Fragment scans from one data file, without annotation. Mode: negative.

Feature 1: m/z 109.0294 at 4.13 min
m/z (Th) | 81.0348 | 109.0296
height | 0.6 | 100.0

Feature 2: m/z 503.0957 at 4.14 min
m/z (Th) | 145.0618 | 217.0032 | 226.0035 | 243.0301 | 338.9708 | 343.0615 | 361.0720 | 421.0010 | 421.0942 | 443.0752
height | 4.5 | 6.1 | 8.3 | 15.1 | 8.3 | 21.2 | 100.0 | 3.8 | 6.5 | 14.6

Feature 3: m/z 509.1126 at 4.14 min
m/z (Th) | 141.0170 | 145.0620 | 192.9588 | 263.1037 | 285.0859 | 345.1078 | 367.0891 | 424.9064 | 427.0184 | 466.9153
height | 6.8 | 67.1 | 7.2 | 100.0 | 4.4 | 20.2 | 14.4 | 9.0 | 8.1 | 13.5

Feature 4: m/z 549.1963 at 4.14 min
m/z (Th) | 127.0514 | 145.0620 | 245.0934 | 263.1037 | 549.1968
height | 6.1 | 100.0 | 3.0 | 75.1 | 10.7

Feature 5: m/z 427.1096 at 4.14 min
m/z (Th) | 127.0514 | 145.0620 | 180.9809 | 263.1039 | 285.0848 | 345.1075 | 367.0879
height | 3.0 | 72.6 | 3.6 | 100.0 | 2.1 | 14.9 | 3.8

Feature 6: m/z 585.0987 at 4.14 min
m/z (Th) | 59.0139 | 217.0033 | 226.0031 | 243.0305 | 263.1047 | 338.9697 | 343.0618 | 361.0721 | 443.0747 | 503.0052
height | 7.9 | 12.5 | 6.3 | 13.9 | 6.0 | 27.1 | 16.2 | 100.0 | 41.4 | 5.9

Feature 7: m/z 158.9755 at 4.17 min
m/z (Th) | 97.0660 | 100.9337 | 115.0766 | 115.9209 | 116.9287 | 158.9757
height | 4.9 | 100.0 | 2.1 | 8.0 | 5.0 | 7.1

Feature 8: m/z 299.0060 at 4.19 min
m/z (Th) | 59.0139 | 174.9926 | 217.0031
height | 19.6 | 12.6 | 100.0

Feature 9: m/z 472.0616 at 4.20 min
m/z (Th) | 54.9926 | 62.9507 | 307.9322 | 310.1021 | 327.1874 | 390.0593 | 400.8604
height | 3.1 | 3.9 | 4.7 | 30.1 | 3.3 | 100.0 | 3.7

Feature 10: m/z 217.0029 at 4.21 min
m/z (Th) | 59.0138 | 174.9925 | 217.0030
height | 100.0 | 53.4 | 90.3

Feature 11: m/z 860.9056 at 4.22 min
m/z (Th) | 59.0139 | 116.9724 | 141.0165 | 217.0034 | 374.9926 | 532.9810 | 614.9828 | 845.3963 | 845.9000 | 846.3970
height | 49.4 | 25.5 | 74.8 | 45.1 | 100.0 | 73.3 | 36.0 | 66.1 | 69.0 | 27.0

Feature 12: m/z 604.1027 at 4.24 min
m/z (Th) | 59.0140 | 121.0296 | 141.0169 | 174.9923 | 217.0030 | 276.0931 | 279.0187 | 437.0069 | 446.1118 | 604.1029
height | 9.6 | 17.4 | 9.4 | 7.9 | 61.9 | 11.5 | 100.0 | 36.3 | 17.1 | 53.2

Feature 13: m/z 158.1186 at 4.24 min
m/z (Th) | 100.9337 | 158.1187
height | 4.1 | 100.0

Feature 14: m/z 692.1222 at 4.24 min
m/z (Th) | 59.0139 | 116.9725 | 121.0295 | 141.0171 | 174.9917 | 217.0030 | 279.0185 | 299.0059 | 446.1137 | 528.1158
height | 13.8 | 6.4 | 10.0 | 21.2 | 8.2 | 100.0 | 74.5 | 10.5 | 90.4 | 31.8

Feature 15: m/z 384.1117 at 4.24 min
m/z (Th) | 61.9886 | 98.1152 | 121.0296 | 219.9775 | 219.9990 | 283.1852 | 288.1244 | 341.9029 | 356.2890 | 366.0577
height | 12.9 | 11.6 | 100.0 | 33.4 | 11.5 | 11.2 | 28.1 | 20.8 | 11.9 | 11.3

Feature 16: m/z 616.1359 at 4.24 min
m/z (Th) | 59.0139 | 121.0296 | 141.0170 | 203.0328 | 217.0034 | 294.9619 | 370.1270 | 374.9932 | 375.9959 | 452.9509
height | 31.8 | 44.9 | 100.0 | 22.0 | 19.0 | 18.9 | 87.9 | 11.7 | 17.6 | 16.8

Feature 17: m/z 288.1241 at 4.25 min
m/z (Th) | 121.0296 | 288.1241
height | 100.0 | 2.8

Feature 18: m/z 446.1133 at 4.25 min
m/z (Th) | 121.0296 | 174.9925 | 237.0083 | 279.0188 | 324.0769 | 386.0934 | 446.1137
height | 38.8 | 5.7 | 4.9 | 100.0 | 2.7 | 3.7 | 26.7

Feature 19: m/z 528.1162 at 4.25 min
m/z (Th) | 59.0140 | 121.0296 | 174.9929 | 217.0030 | 237.0084 | 279.0188 | 324.0772 | 386.0923 | 446.1137
height | 5.0 | 23.8 | 4.6 | 22.3 | 4.0 | 100.0 | 3.0 | 3.1 | 86.4

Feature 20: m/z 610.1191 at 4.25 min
m/z (Th) | 59.0138 | 116.9725 | 121.0294 | 141.0169 | 174.9923 | 217.0030 | 279.0185 | 444.8142 | 446.1135 | 528.1172
height | 13.2 | 3.8 | 18.2 | 7.0 | 5.1 | 61.9 | 100.0 | 3.8 | 91.5 | 11.5

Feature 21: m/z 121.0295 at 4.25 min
m/z (Th) | 93.0346 | 121.0295
height | 1.1 | 100.0

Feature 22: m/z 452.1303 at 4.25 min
m/z (Th) | 59.0139 | 121.0296 | 141.0169 | 203.0328 | 286.8599 | 288.1243 | 294.9617 | 370.1275
height | 6.8 | 100.0 | 9.0 | 25.5 | 2.1 | 13.6 | 2.2 | 54.2

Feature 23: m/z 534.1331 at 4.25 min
m/z (Th) | 59.0139 | 121.0296 | 141.0171 | 203.0325 | 217.0032 | 218.0064 | 288.1245 | 294.9618 | 370.1271 | 375.9966
height | 29.4 | 87.5 | 55.1 | 36.0 | 18.9 | 17.0 | 19.7 | 5.0 | 100.0 | 12.0

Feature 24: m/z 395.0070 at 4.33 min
m/z (Th) | 154.9410 | 217.0036 | 219.0653 | 230.9225 | 231.0186 | 250.0623 | 270.8931 | 312.9315 | 313.0605 | 395.0077
height | 51.1 | 89.6 | 35.2 | 35.1 | 30.2 | 28.7 | 32.3 | 100.0 | 31.9 | 66.6

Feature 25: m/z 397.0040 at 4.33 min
m/z (Th) | 59.0139 | 174.9928 | 217.0030 | 232.9751 | 232.9980 | 254.9076 | 296.9352 | 314.9703 | 348.2348 | 397.0044
height | 37.4 | 19.9 | 100.0 | 24.0 | 18.8 | 35.2 | 17.1 | 16.8 | 16.6 | 54.0

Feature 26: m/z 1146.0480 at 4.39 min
m/z (Th) | 59.0139 | 141.0172 | 172.9915 | 239.0804 | 276.7439 | 330.3493 | 352.7788 | 918.1579 | 963.8959 | 1146.0430
height | 51.8 | 100.0 | 64.2 | 37.2 | 38.4 | 38.9 | 35.2 | 36.2 | 35.7 | 97.9

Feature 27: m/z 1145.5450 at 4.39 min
m/z (Th) | 59.0137 | 138.8341 | 141.0170 | 172.9918 | 420.2271 | 439.7559 | 584.7914 | 640.7794 | 943.6929 | 1145.5427
height | 32.4 | 26.8 | 99.5 | 30.8 | 25.4 | 34.1 | 27.7 | 30.0 | 27.4 | 100.0

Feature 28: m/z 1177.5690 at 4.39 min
m/z (Th) | 59.0140 | 116.9728 | 141.0173 | 172.9918 | 261.1240 | 920.3725 | 921.3683 | 1044.5496 | 1154.0558 | 1169.0725
height | 41.2 | 64.6 | 100.0 | 43.4 | 37.8 | 65.6 | 36.6 | 32.4 | 38.4 | 67.6

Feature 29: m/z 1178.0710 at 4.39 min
m/z (Th) | 59.0138 | 116.9727 | 141.0171 | 350.3861 | 367.3815 | 514.6238 | 703.3177 | 920.3678 | 1169.0587 | 1178.0677
height | 51.9 | 67.7 | 100.0 | 29.7 | 30.1 | 33.3 | 31.9 | 34.9 | 73.1 | 94.3

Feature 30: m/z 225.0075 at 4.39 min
m/z (Th) | 208.9763 | 225.0076
height | 17.3 | 100.0
